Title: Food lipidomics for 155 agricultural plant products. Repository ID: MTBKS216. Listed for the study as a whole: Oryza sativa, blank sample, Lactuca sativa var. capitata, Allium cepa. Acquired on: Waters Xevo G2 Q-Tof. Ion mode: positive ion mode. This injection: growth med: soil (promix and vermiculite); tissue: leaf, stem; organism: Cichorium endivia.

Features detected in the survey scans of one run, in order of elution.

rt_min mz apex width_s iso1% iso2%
8.21 889.785 3.3e2 3 - -
8.21 959.865 2.9e2 6 - -
8.23 989.854 1.0e3 6 - -
8.23 893.693 6.9e2 5 - -
8.23 886.783 6.7e2 6 - -
8.23 691.510 6.0e2 11 - -
8.23 943.778 5.6e2 3 - -
8.23 873.600 4.5e2 5 - -
8.23 879.740 3.3e2 7 - -
8.24 954.810 5.5e2 9 - -
8.24 118.084 3.6e2 4 - -
8.27 912.801 3.9e2 5 - -
8.27 987.836 3.6e2 3 - -
8.28 170.129 1.1e3 11 - -
8.28 926.820 9.0e2 8 85 -
8.28 1036.885 5.3e2 7 - -
8.28 1015.883 4.3e2 8 - -
8.28 713.501 4.2e2 6 - -
8.28 1029.869 3.4e2 7 - -
8.29 904.747 7.9e2 6 - -
8.29 716.515 6.4e2 6 - -
8.29 575.500 5.4e2 7 - -
8.29 920.711 5.1e2 4 - -
8.29 167.036 4.9e2 5 - -
8.29 1028.886 4.0e2 7 - -
8.30 763.706 3.2e2 4 - -
8.30 673.495 3.1e2 5 - -
8.31 723.700 1.4e3 4 - -
8.31 796.735 9.8e2 4 46 -
8.31 903.732 8.5e2 8 - -
8.31 968.826 5.9e2 5 - -
8.31 898.674 4.6e2 7 - -
8.31 903.764 4.1e2 4 - -
8.31 969.848 3.0e2 6 - -
8.32 147.931 1.2e3 10 - -
8.32 796.723 9.9e2 5 46 -
8.32 758.570 8.8e2 4 51 -
8.33 895.558 5.9e2 5 - -
8.33 685.649 5.0e2 6 55 -
8.33 410.384 3.7e2 5 - -
8.34 860.781 3.6e2 4 - -
8.34 824.760 3.4e2 5 - -
8.35 171.148 3.4e2 3 - -
8.35 941.811 7.0e2 2 - -
8.35 715.512 5.8e2 4 - -
8.35 535.425 5.5e2 10 - -
8.35 538.443 3.9e2 5 - -
8.35 825.022 3.4e2 1 - -
8.36 684.646 6.5e2 3 - -
8.36 893.545 5.8e2 7 - -
8.36 826.758 4.1e2 2 67 -
8.36 129.102 3.6e2 7 - -
8.36 872.630 5.6e2 2 - -
8.36 688.493 5.1e2 2 - -
8.36 111.092 3.7e2 6 - -
8.36 968.843 3.5e2 2 - -
8.37 391.278 1.4e3 5 - -
8.37 872.551 8.7e2 1 - -
8.37 685.666 5.4e2 2 - -
8.37 693.447 3.0e2 4 - -
8.37 890.037 7.0e2 5 31 -
8.37 1075.942 6.8e2 2 - -
8.37 607.628 4.8e2 5 - -
8.38 822.755 1.6e3 3 - -
8.38 1075.920 6.5e2 4 - -
8.38 392.289 5.7e2 8 - -
8.38 1038.889 3.8e2 2 - -
8.38 1034.874 3.4e2 2 - -
8.38 716.507 6.1e2 2 - -
8.38 1074.906 5.6e2 2 - -
8.38 704.634 3.4e2 1 - -
8.39 1035.876 9.2e2 2 - -
8.39 691.503 8.2e2 2 - -
8.39 889.545 6.8e2 1 61 -
8.39 966.836 4.5e2 2 65 -
8.39 1037.902 4.3e2 2 - -
8.39 1064.889 5.8e2 2 - -
8.39 784.584 4.2e2 3 - -
8.39 1084.722 4.0e2 3 - -
8.39 575.515 3.5e2 9 - -
8.39 499.450 3.3e2 1 - -
8.39 758.595 3.2e2 2 - -
8.39 606.613 1.0e3 5 - -
8.39 188.958 7.9e2 13 - -
8.39 1075.959 6.8e2 2 - -
8.39 576.520 4.0e2 3 - -
8.39 808.545 4.0e2 3 - -
8.39 706.709 3.5e2 8 - -
8.40 697.472 4.7e2 2 - -
8.40 892.538 3.0e2 4 - -
8.40 693.452 2.9e2 2 - -
8.41 673.480 5.8e2 3 - -
8.41 800.747 4.6e2 2 - -
8.41 889.558 4.5e2 2 - -
8.41 1083.725 4.2e2 3 - -
8.41 873.610 3.3e2 2 - -
8.41 409.379 1.3e3 6 - -
8.41 715.506 5.1e2 3 - -
8.41 118.087 3.8e2 3 - -
8.41 766.654 3.4e2 1 - -
8.42 1074.933 1.4e3 4 - -
8.42 965.846 4.8e2 1 - -
8.42 606.628 4.8e2 2 - -
8.42 241.207 4.6e2 2 - -
8.42 1086.737 3.2e2 4 - -
8.42 1036.903 1.1e3 3 - -
8.42 985.868 8.6e2 3 52 -
8.42 149.024 7.2e2 1 - -
8.42 873.577 5.6e2 2 - -
8.42 977.832 4.3e2 1 50 -
8.42 1203.347 4.1e2 1 - -
8.42 891.556 3.0e2 2 - -
8.43 170.129 1.1e3 5 - -
8.43 784.564 9.6e2 2 - -
8.43 823.749 7.1e2 3 - -
8.43 391.272 5.9e2 2 - -
8.43 783.579 5.8e2 2 - -
8.43 750.627 5.5e2 4 - -
8.43 999.827 4.6e2 3 - -
8.43 926.796 3.8e2 3 - -
8.43 410.385 3.6e2 1 - -
8.43 907.524 3.3e2 5 - -
8.43 537.418 7.9e2 2 - -
8.43 1204.351 7.7e2 2 - -
8.43 886.785 6.5e2 3 - -
8.43 1035.854 5.3e2 2 - -
8.43 926.827 5.0e2 2 - -
8.43 890.831 4.3e2 1 - -
8.43 1065.903 3.2e2 2 - -
8.43 1035.892 1.1e3 3 - -
8.43 695.459 7.1e2 3 - -
8.43 713.497 6.5e2 6 - -
8.43 785.548 5.2e2 2 - -
8.43 824.742 3.4e2 2 - -
8.44 1036.875 1.2e3 2 - -
8.44 822.752 1.1e3 2 - -
8.44 575.501 4.3e2 3 - -
8.44 537.463 4.2e2 2 - -
8.44 966.821 4.0e2 2 - -
8.44 758.579 3.8e2 2 - -
8.44 984.856 9.6e2 5 - -
8.44 976.849 4.4e2 2 - -
8.44 716.506 4.1e2 2 - -
8.45 1074.918 8.1e2 2 - -
8.45 834.762 4.5e2 3 - -
8.45 538.442 3.4e2 3 - -
8.45 908.522 3.3e2 2 - -
8.45 188.960 7.4e2 3 - -
8.45 167.033 3.0e2 6 - -
8.46 717.530 5.7e2 1 - -
8.46 599.493 5.6e2 1 - -
8.46 688.487 4.8e2 2 - -
8.46 894.552 4.4e2 4 - -
8.46 717.448 4.3e2 8 - -
8.46 429.377 3.4e2 4 - -
8.46 890.549 3.4e2 2 - -
8.46 872.650 3.0e2 2 - -
8.46 927.812 1.0e3 2 - -
8.46 780.552 6.0e2 5 - -
8.46 890.806 1.3e3 10 49 -
8.46 851.787 7.5e2 6 - -
8.46 712.504 6.9e2 4 - -
8.46 886.777 5.7e2 3 55 -
8.46 835.758 4.0e2 3 80 -
8.46 697.472 3.7e2 2 - -
8.46 553.440 3.2e2 6 - -
8.46 1204.324 3.1e2 3 - -
8.47 889.810 1.2e3 2 - -
8.47 712.486 9.0e2 7 - -
8.47 872.611 6.6e2 6 - -
8.47 854.726 3.6e2 3 - -
8.47 766.639 3.1e2 2 69 -
8.47 749.600 3.0e2 1 - -
8.47 758.556 5.0e2 3 - -
8.47 1203.341 4.9e2 4 - -
8.47 926.821 4.7e2 3 - -
8.47 808.556 4.0e2 4 - -
8.47 692.519 3.8e2 3 - -
8.47 712.458 3.6e2 3 - -
8.47 183.148 3.4e2 4 - -
8.48 889.794 1.5e3 5 - -
8.48 749.623 7.9e2 2 - -
8.48 822.764 7.6e2 3 - -
8.48 169.133 6.7e2 7 - -
8.48 538.448 3.6e2 3 - -
8.48 774.723 3.0e2 6 - -
8.49 715.517 5.9e2 4 - -
8.49 851.776 5.5e2 8 - -
8.49 811.757 5.2e2 3 - -
8.49 918.815 4.6e2 2 54 -
8.49 111.093 4.1e2 4 - -
8.49 964.840 3.3e2 3 - -
8.49 756.541 3.3e2 4 - -
8.49 824.756 3.2e2 4 - -
8.50 851.744 5.9e2 2 - -
8.50 535.418 3.8e2 2 - -
8.51 817.775 6.4e2 5 - -
8.51 575.498 4.7e2 6 - -
8.51 853.729 4.7e2 5 - -
8.51 338.331 4.2e2 4 - -
